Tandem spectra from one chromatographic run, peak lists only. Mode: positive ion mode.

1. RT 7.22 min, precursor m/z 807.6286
Ion m/z = 184.0729; 185.0756; 492.3330; 579.5303; 624.5640; 720.5519; 748.5632; 762.5795; 762.6063; 804.9922; 807.6296
Rel. Int. = 166; 21; 7; 434; 117; 263; 192; 9; 9; 7; 999

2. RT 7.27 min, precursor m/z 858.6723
Ion m/z = 184.0737; 653.5479; 675.5319; 799.5263; 800.5281; 800.6111
Rel. Int. = 115; 16; 84; 98; 14; 999

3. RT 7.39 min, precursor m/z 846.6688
Ion m/z = 184.0731; 788.6154; 846.6660
Rel. Int. = 107; 999; 226

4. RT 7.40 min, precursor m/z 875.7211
Ion m/z = 184.0731; 788.6151; 817.6473; 875.7131
Rel. Int. = 90; 999; 16; 101

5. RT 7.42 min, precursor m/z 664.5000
Ion m/z = 88.1129; 377.2525; 440.2052; 495.2769; 496.2706; 535.3186; 551.3334; 552.3304; 608.3932; 629.5400; 646.5835; 647.4517; 647.5395; 647.5640
Rel. Int. = 94; 110; 273; 169; 577; 60; 175; 535; 999; 413; 342; 104; 206; 54

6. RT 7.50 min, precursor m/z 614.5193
Ion m/z = 88.1134; 100.1129; 223.0862; 281.0101; 281.0385; 369.3539; 371.3605; 473.2611; 549.3257; 579.3693; 579.3994; 579.5146; 597.3860; 614.5242
Rel. Int. = 10; 187; 14; 20; 36; 9; 14; 44; 22; 97; 11; 74; 29; 999

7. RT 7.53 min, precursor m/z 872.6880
Ion m/z = 184.0739; 813.4947; 814.6330; 872.6785
Rel. Int. = 94; 21; 999; 451

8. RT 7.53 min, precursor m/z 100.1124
Ion m/z = 53.0432; 55.0579; 55.0837; 58.0697; 83.0877; 100.1141
Rel. Int. = 50; 999; 11; 26; 869; 914

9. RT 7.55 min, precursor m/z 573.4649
Ion m/z = 59.0636; 205.0862; 299.2611; 300.2552; 300.2681; 313.2810; 314.2723; 538.4882; 556.4128; 573.4645
Rel. Int. = 177; 39; 14; 28; 28; 38; 62; 284; 153; 999

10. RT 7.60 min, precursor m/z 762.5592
Ion m/z = 100.1126; 184.0733; 495.2637; 551.3289; 607.3907; 663.4531; 760.1188; 762.5671
Rel. Int. = 50; 126; 20; 34; 47; 106; 6; 999

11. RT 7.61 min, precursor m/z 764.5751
Ion m/z = 60.0829; 100.1117; 101.1086; 102.1288; 184.0722; 185.0754; 495.2671; 551.3260; 579.5338; 607.3891; 663.4514; 665.4565; 762.1297; 764.5704
Rel. Int. = 7; 9; 10; 283; 18; 6; 17; 25; 21; 42; 115; 18; 14; 999

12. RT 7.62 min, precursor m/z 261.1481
Ion m/z = 88.1106; 98.9760; 140.0033; 141.0389; 201.0618; 201.0934
Rel. Int. = 198; 999; 438; 753; 749; 300

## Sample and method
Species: Rattus norvegicus
Method: RP LC-QTOF
Material: plasma
Title: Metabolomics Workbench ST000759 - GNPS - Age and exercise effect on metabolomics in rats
